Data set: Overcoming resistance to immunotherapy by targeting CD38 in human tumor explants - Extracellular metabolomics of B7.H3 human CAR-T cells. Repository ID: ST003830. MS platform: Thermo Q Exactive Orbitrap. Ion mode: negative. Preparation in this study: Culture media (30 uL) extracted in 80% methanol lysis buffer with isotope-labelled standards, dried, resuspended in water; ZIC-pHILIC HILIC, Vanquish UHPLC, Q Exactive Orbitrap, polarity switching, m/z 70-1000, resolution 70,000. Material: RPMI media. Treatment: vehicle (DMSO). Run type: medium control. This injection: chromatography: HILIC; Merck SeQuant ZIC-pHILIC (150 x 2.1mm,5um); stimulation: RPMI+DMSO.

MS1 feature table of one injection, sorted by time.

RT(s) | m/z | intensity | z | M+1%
427 | 291.035 | 2.7e6 | 1 | 9
427 | 153.066 | 2.4e6 | - | -
427 | 151.051 | 1.7e6 | - | -
427 | 226.083 | 1.6e6 | - | -
427 | 295.033 | 1.5e6 | - | -
427 | 265.056 | 1.3e6 | - | -
427 | 248.077 | 1.0e6 | - | -
427 | 227.067 | 8.9e5 | - | -
427 | 83.014 | 8.6e5 | - | -
427 | 439.090 | 8.1e5 | - | -
427 | 163.061 | 7.7e5 | - | -
427 | 123.056 | 7.7e5 | - | -
427 | 163.024 | 7.5e5 | - | -
427 | 73.029 | 5.4e5 | - | -
427 | 199.072 | 5.2e5 | - | -
427 | 321.091 | 5.1e5 | - | -
427 | 221.066 | 4.8e5 | - | -
427 | 339.123 | 4.7e5 | - | -
427 | 216.051 | 4.5e5 | - | -
427 | 188.056 | 4.4e5 | - | -
427 | 469.100 | 3.2e5 | - | -
427 | 228.960 | 3.2e5 | - | -
427 | 201.113 | 3.0e5 | - | -
428 | 144.030 | 2.4e6 | - | -
428 | 231.050 | 2.4e6 | - | -
428 | 146.045 | 2.0e6 | - | -
428 | 176.002 | 1.8e6 | - | -
428 | 126.019 | 1.4e6 | - | -
428 | 259.129 | 1.4e6 | - | -
428 | 131.010 | 1.4e6 | - | -
428 | 165.066 | 1.3e6 | - | -
428 | 215.067 | 1.2e6 | - | -
428 | 246.061 | 1.1e6 | - | -
428 | 417.067 | 8.5e5 | - | -
428 | 135.056 | 8.3e5 | - | -
428 | 198.040 | 8.2e5 | - | -
428 | 177.040 | 7.3e5 | - | -
428 | 203.019 | 7.1e5 | - | -
428 | 156.030 | 6.7e5 | - | -
428 | 152.083 | 6.6e5 | - | -
428 | 150.067 | 6.5e5 | - | -
428 | 292.082 | 5.4e5 | - | -
428 | 292.067 | 4.9e5 | - | -
428 | 377.072 | 4.3e5 | - | -
428 | 356.109 | 4.1e5 | - | -
428 | 82.030 | 4.0e5 | - | -
428 | 273.061 | 3.8e5 | - | -
428 | 361.061 | 3.0e5 | - | -
428 | 381.084 | 3.0e5 | - | -
428 | 230.067 | 2.6e5 | - | -
429 | 201.040 | 2.3e6 | - | -
429 | 168.077 | 1.6e6 | - | -
429 | 335.061 | 1.4e6 | - | -
429 | 193.035 | 1.3e6 | - | -
429 | 128.017 | 1.0e6 | - | -
429 | 139.998 | 9.3e5 | - | -
429 | 126.987 | 8.7e5 | - | -
429 | 329.051 | 7.4e5 | - | -
429 | 285.025 | 7.1e5 | - | -
429 | 149.045 | 6.7e5 | - | -
429 | 214.035 | 6.4e5 | - | -
429 | 293.114 | 6.1e5 | - | -
429 | 183.077 | 5.3e5 | - | -
429 | 109.040 | 5.0e5 | - | -
429 | 158.046 | 4.8e5 | - | -
429 | 140.986 | 4.4e5 | - | -
429 | 110.024 | 4.0e5 | - | -
429 | 169.087 | 4.0e5 | - | -
429 | 114.019 | 3.8e5 | - | -
429 | 283.068 | 3.6e5 | - | -
429 | 118.078 | 3.6e5 | - | -
430 | 127.997 | 1.8e6 | - | -
430 | 365.036 | 1.7e6 | 1 | 22
430 | 128.075 | 1.2e6 | - | -
430 | 191.030 | 1.0e6 | - | -
430 | 331.067 | 9.2e5 | - | -
430 | 229.035 | 7.8e5 | - | -
430 | 203.036 | 7.6e5 | - | -
430 | 286.056 | 6.8e5 | - | -
430 | 317.018 | 5.8e5 | - | -
430 | 165.991 | 5.1e5 | - | -
430 | 228.087 | 4.9e5 | - | -
430 | 137.035 | 4.2e5 | - | -
430 | 213.040 | 3.9e5 | - | -
430 | 273.042 | 3.6e5 | - | -
432 | 94.980 | 2.7e6 | - | -
432 | 199.024 | 2.3e6 | 1 | 11
432 | 277.056 | 1.9e6 | - | -
432 | 180.033 | 1.6e6 | - | -
432 | 155.001 | 1.1e6 | - | -
432 | 383.046 | 1.1e6 | - | -
432 | 158.014 | 8.3e5 | - | -
432 | 155.046 | 7.3e5 | - | -
432 | 274.056 | 6.6e5 | - | -
432 | 330.063 | 5.9e5 | - | -
432 | 247.045 | 5.3e5 | - | -
432 | 169.014 | 4.9e5 | - | -
432 | 137.104 | 4.5e5 | - | -
432 | 142.014 | 4.0e5 | - | -
432 | 154.014 | 3.7e5 | - | -
432 | 212.017 | 3.1e5 | - | -
432 | 231.031 | 3.1e5 | - | -
433 | 146.966 | 1.7e6 | - | -
433 | 283.118 | 1.2e6 | - | -
433 | 117.068 | 7.9e5 | - | -
433 | 197.056 | 4.4e5 | - | -
433 | 121.082 | 3.6e5 | - | -
434 | 200.020 | 9.7e5 | - | -
434 | 289.056 | 7.5e5 | - | -
434 | 339.104 | 5.8e5 | - | -
434 | 205.035 | 5.4e5 | - | -
434 | 301.067 | 4.3e5 | - | -
434 | 301.041 | 4.2e5 | - | -
434 | 239.019 | 3.8e5 | - | -
434 | 210.077 | 3.1e5 | - | -
435 | 159.066 | 2.0e6 | - | -
435 | 245.030 | 8.0e5 | - | -
435 | 236.004 | 6.8e5 | - | -
435 | 98.025 | 5.9e5 | - | -
435 | 115.076 | 4.1e5 | - | -
435 | 116.105 | 3.9e5 | - | -
436 | 214.021 | 1.3e6 | - | -
436 | 304.067 | 1.1e6 | 1 | 14
436 | 229.082 | 8.1e5 | - | -
436 | 186.077 | 8.1e5 | - | -
436 | 190.009 | 4.5e5 | - | -
436 | 427.133 | 4.1e5 | - | -
436 | 197.045 | 3.1e5 | - | -
437 | 120.069 | 2.5e6 | - | -
437 | 161.009 | 1.7e6 | 1 | 7
437 | 319.067 | 8.7e5 | - | -
437 | 173.056 | 6.1e5 | - | -
437 | 187.097 | 4.6e5 | - | -
437 | 208.059 | 3.6e5 | - | -
437 | 241.035 | 3.3e5 | - | -
438 | 170.997 | 1.5e6 | - | -
438 | 152.023 | 4.6e5 | - | -
438 | 108.020 | 3.1e5 | - | -
438 | 280.069 | 3.0e5 | - | -
440 | 86.025 | 2.1e6 | - | -
440 | 278.938 | 5.1e5 | - | -
440 | 212.004 | 2.8e5 | - | -
441 | 113.996 | 8.1e5 | - | -
441 | 263.040 | 8.0e5 | - | -
441 | 244.046 | 5.2e5 | - | -
441 | 130.998 | 3.8e5 | - | -
441 | 318.932 | 3.4e5 | - | -
441 | 177.999 | 3.3e5 | - | -
441 | 217.835 | 3.0e5 | - | -
441 | 266.029 | 2.9e5 | - | -
441 | 274.075 | 2.6e5 | - | -
442 | 215.837 | 6.0e5 | - | -
442 | 145.050 | 3.2e5 | - | -
442 | 316.739 | 3.1e5 | - | -
442 | 88.040 | 2.9e5 | - | -
443 | 100.040 | 5.9e5 | - | -
443 | 156.077 | 4.8e5 | - | -
443 | 116.035 | 4.1e5 | - | -
443 | 224.803 | 3.3e5 | - | -
443 | 239.140 | 3.2e5 | - | -
443 | 162.960 | 3.2e5 | - | -
443 | 294.179 | 3.1e5 | - | -
443 | 318.063 | 2.9e5 | - | -
444 | 273.072 | 1.9e6 | - | -
444 | 293.996 | 1.3e6 | - | -
444 | 100.985 | 1.1e6 | - | -
444 | 391.032 | 7.6e5 | - | -
444 | 203.056 | 3.9e5 | - | -
444 | 284.041 | 3.5e5 | - | -
444 | 251.003 | 3.4e5 | - | -
444 | 80.012 | 3.2e5 | - | -
445 | 361.077 | 4.2e5 | - | -
445 | 275.088 | 3.3e5 | - | -
445 | 391.088 | 3.2e5 | - | -
445 | 142.051 | 2.6e5 | - | -
447 | 166.054 | 1.4e6 | - | -
447 | 228.051 | 1.3e6 | 1 | 10
447 | 371.974 | 8.2e5 | - | -
447 | 114.051 | 8.1e5 | - | -
447 | 114.059 | 6.9e5 | - | -
447 | 182.045 | 3.6e5 | - | -
447 | 219.175 | 3.2e5 | - | -
448 | 461.074 | 8.3e5 | 1 | 17
448 | 163.113 | 3.7e5 | - | -
448 | 390.981 | 3.5e5 | - | -
449 | 201.004 | 3.4e5 | - | -
449 | 350.078 | 2.9e5 | - | -
450 | 351.074 | 1.2e6 | 1 | 11
451 | 153.067 | 1.7e6 | 1 | 8
451 | 183.077 | 1.1e6 | 1 | 13
451 | 303.035 | 9.7e5 | - | -
451 | 359.062 | 7.0e5 | - | -
451 | 187.108 | 5.0e5 | - | -
451 | 340.052 | 4.1e5 | - | -
451 | 139.999 | 2.8e5 | - | -
452 | 249.061 | 1.7e6 | 1 | 11
452 | 287.040 | 9.0e5 | - | -
452 | 453.088 | 5.3e5 | - | -
452 | 123.902 | 4.1e5 | - | -
452 | 465.105 | 3.9e5 | - | -
452 | 469.083 | 3.7e5 | - | -
452 | 415.116 | 2.9e5 | - | -
452 | 269.041 | 2.8e5 | - | -
453 | 201.088 | 8.6e5 | - | -
453 | 255.034 | 6.6e5 | - | -
453 | 311.115 | 6.1e5 | - | -
453 | 203.051 | 4.1e5 | - | -
453 | 389.072 | 3.1e5 | - | -
453 | 182.093 | 2.8e5 | - | -
453 | 219.050 | 2.6e5 | - | -
455 | 420.119 | 1.2e6 | - | -
455 | 399.096 | 1.1e6 | 1 | 25
455 | 180.058 | 9.4e5 | - | -
455 | 332.135 | 4.7e5 | - | -
455 | 180.055 | 4.3e5 | - | -
455 | 189.076 | 3.2e5 | - | -
455 | 80.965 | 3.0e5 | - | -
456 | 531.115 | 1.8e6 | 1 | 24
456 | 364.039 | 1.2e6 | - | -
456 | 265.056 | 1.0e6 | - | -
456 | 287.057 | 8.7e5 | - | -
456 | 260.053 | 8.7e5 | - | -
456 | 153.019 | 8.2e5 | - | -
456 | 185.056 | 8.0e5 | - | -
456 | 442.016 | 7.3e5 | - | -
456 | 405.104 | 7.3e5 | - | -
456 | 257.030 | 7.3e5 | - | -
456 | 198.954 | 7.0e5 | - | -
456 | 361.140 | 6.2e5 | - | -
456 | 333.012 | 6.1e5 | - | -
456 | 586.178 | 6.0e5 | 1 | 35
456 | 242.040 | 4.5e5 | - | -
456 | 183.029 | 3.9e5 | - | -
456 | 440.119 | 3.6e5 | - | -
456 | 212.075 | 3.6e5 | - | -
456 | 464.118 | 3.4e5 | - | -
456 | 154.998 | 3.2e5 | - | -
456 | 112.051 | 2.7e5 | - | -
457 | 573.115 | 2.5e6 | 1 | 26
457 | 259.045 | 2.2e6 | - | -
457 | 168.077 | 2.1e6 | 1 | 8
457 | 354.031 | 1.7e6 | 1 | 15
457 | 163.040 | 1.7e6 | 1 | 11
457 | 277.056 | 1.6e6 | 1 | 14
457 | 141.019 | 1.3e6 | - | -
457 | 243.050 | 1.2e6 | 1 | 11
457 | 119.050 | 8.2e5 | - | -
457 | 393.149 | 7.9e5 | - | -
457 | 169.014 | 7.1e5 | - | -
457 | 218.022 | 5.1e5 | - | -
457 | 352.088 | 5.1e5 | - | -
457 | 301.067 | 4.9e5 | - | -
457 | 391.154 | 4.4e5 | - | -
457 | 258.920 | 4.0e5 | - | -
457 | 339.110 | 3.9e5 | - | -
457 | 349.077 | 3.9e5 | - | -
457 | 258.061 | 3.5e5 | - | -
457 | 162.056 | 2.9e5 | - | -
458 | 172.957 | 2.1e6 | - | -
458 | 264.077 | 1.3e6 | - | -
458 | 286.053 | 1.3e6 | 2 | 29
458 | 252.087 | 1.0e6 | 1 | 27
458 | 154.947 | 8.2e5 | - | -
458 | 189.090 | 7.4e5 | - | -
458 | 232.924 | 7.2e5 | - | -
458 | 183.041 | 3.9e5 | - | -
458 | 178.051 | 3.6e5 | - | -
458 | 354.083 | 3.6e5 | - | -
458 | 169.098 | 2.9e5 | - | -
458 | 134.061 | 2.6e5 | - | -
459 | 237.124 | 8.3e5 | - | -
459 | 180.060 | 7.2e5 | - | -
459 | 181.063 | 5.1e5 | - | -
459 | 530.119 | 3.7e5 | - | -
459 | 276.072 | 2.7e5 | - | -
459 | 520.989 | 2.7e5 | - | -
459 | 261.049 | 2.6e5 | - | -
460 | 208.993 | 2.1e6 | - | -
460 | 286.970 | 2.0e6 | - | -
460 | 207.996 | 5.9e5 | - | -
460 | 476.104 | 4.7e5 | 1 | 33
460 | 206.030 | 3.9e5 | - | -
460 | 291.072 | 3.8e5 | - | -
460 | 139.051 | 3.5e5 | - | -
460 | 303.984 | 3.1e5 | - | -
460 | 379.122 | 2.8e5 | - | -
462 | 233.047 | 1.6e6 | - | -
462 | 374.077 | 1.2e6 | - | -
462 | 304.980 | 1.1e6 | - | -
462 | 218.035 | 1.1e6 | - | -
462 | 285.973 | 6.5e5 | - | -
462 | 215.039 | 4.0e5 | - | -
462 | 364.947 | 3.9e5 | - | -
462 | 328.048 | 3.4e5 | - | -
462 | 391.068 | 2.8e5 | - | -
463 | 278.068 | 8.4e5 | - | -
463 | 393.092 | 7.9e5 | - | -
463 | 283.057 | 4.0e5 | - | -
463 | 203.036 | 3.5e5 | - | -
463 | 232.050 | 3.2e5 | - | -
464 | 170.046 | 6.2e5 | - | -
464 | 305.032 | 5.5e5 | - | -
464 | 345.082 | 2.8e5 | - | -
465 | 106.022 | 4.4e5 | - | -
465 | 406.062 | 4.4e5 | 1 | 26
466 | 304.048 | 1.7e6 | - | -
466 | 300.039 | 1.3e6 | - | -
466 | 364.001 | 7.2e5 | - | -
466 | 460.090 | 6.3e5 | - | -
466 | 405.079 | 5.6e5 | - | -
466 | 533.161 | 3.5e5 | - | -
466 | 224.002 | 3.3e5 | - | -
466 | 360.130 | 2.6e5 | - | -
467 | 194.905 | 1.6e6 | - | -
467 | 294.009 | 5.0e5 | - | -
467 | 371.986 | 4.6e5 | - | -
467 | 364.052 | 4.2e5 | - | -
467 | 303.051 | 3.9e5 | - | -
467 | 272.882 | 3.3e5 | - | -
468 | 142.014 | 1.1e6 | - | -
468 | 91.022 | 5.0e5 | - | -
470 | 381.078 | 1.6e6 | 1 | 15
470 | 231.062 | 1.0e6 | 1 | 16
470 | 382.062 | 8.1e5 | - | -
471 | 360.011 | 7.6e5 | - | -
471 | 330.046 | 3.5e5 | - | -
471 | 475.019 | 2.8e5 | - | -
471 | 153.019 | 2.7e5 | - | -
471 | 390.048 | 2.6e5 | - | -
471 | 394.098 | 2.6e5 | - | -
472 | 233.030 | 2.1e6 | 1 | 11
472 | 71.014 | 1.6e6 | - | -
472 | 170.997 | 1.4e6 | - | -
472 | 439.090 | 1.1e6 | - | -
472 | 135.045 | 1.1e6 | - | -
472 | 573.075 | 6.5e5 | - | -
472 | 235.045 | 6.2e5 | - | -
472 | 402.085 | 4.3e5 | - | -
472 | 371.045 | 4.3e5 | - | -
472 | 387.056 | 4.0e5 | - | -
472 | 222.098 | 3.4e5 | - | -
472 | 322.077 | 3.2e5 | - | -
472 | 351.141 | 3.0e5 | - | -
472 | 127.040 | 2.9e5 | - | -
472 | 530.168 | 2.7e5 | - | -
473 | 187.024 | 1.8e6 | - | -
473 | 448.114 | 1.3e6 | - | -
473 | 549.055 | 1.0e6 | - | -
473 | 397.042 | 4.0e5 | - | -
474 | 103.999 | 6.4e5 | - | -
474 | 227.078 | 6.1e5 | - | -
474 | 115.020 | 2.9e5 | - | -
475 | 421.079 | 1.8e6 | 1 | 12
475 | 261.108 | 1.0e6 | - | -
475 | 571.075 | 5.6e5 | - | -
475 | 465.105 | 5.3e5 | - | -
475 | 397.115 | 4.6e5 | - | -
475 | 290.051 | 3.7e5 | - | -
475 | 449.157 | 3.1e5 | - | -
475 | 438.093 | 3.1e5 | - | -
475 | 491.084 | 2.9e5 | - | -
475 | 327.038 | 2.7e5 | - | -
477 | 377.088 | 1.8e6 | - | -
477 | 379.086 | 1.0e6 | - | -
477 | 162.040 | 9.2e5 | - | -
477 | 349.058 | 8.9e5 | - | -
477 | 481.117 | 8.1e5 | - | -
477 | 350.089 | 6.6e5 | 1 | 22
477 | 229.035 | 5.6e5 | - | -
477 | 420.082 | 4.8e5 | - | -
477 | 422.111 | 4.1e5 | - | -
477 | 572.078 | 3.9e5 | - | -
477 | 419.034 | 3.6e5 | - | -
477 | 403.116 | 3.1e5 | - | -
477 | 122.975 | 2.9e5 | - | -
477 | 550.057 | 2.9e5 | - | -
477 | 204.056 | 2.7e5 | - | -
477 | 409.079 | 2.6e5 | - | -
478 | 468.104 | 2.0e6 | - | -
478 | 394.079 | 1.9e6 | 1 | 17
478 | 282.033 | 1.8e6 | - | -
478 | 367.086 | 1.2e6 | - | -
478 | 278.981 | 8.4e5 | - | -
478 | 317.051 | 7.9e5 | - | -
478 | 116.928 | 6.2e5 | - | -
478 | 480.120 | 4.8e5 | - | -
478 | 478.100 | 3.8e5 | - | -
478 | 657.150 | 3.5e5 | - | -
478 | 566.134 | 3.3e5 | - | -
478 | 205.035 | 2.9e5 | - | -
478 | 275.057 | 2.9e5 | - | -
478 | 531.127 | 2.8e5 | - | -
479 | 471.078 | 2.2e6 | - | -
479 | 151.996 | 1.2e6 | - | -
479 | 307.084 | 8.2e5 | - | -
479 | 396.095 | 7.0e5 | - | -
479 | 365.072 | 4.2e5 | - | -
479 | 375.091 | 4.2e5 | - | -
479 | 348.062 | 3.5e5 | - | -
479 | 377.072 | 3.3e5 | - | -
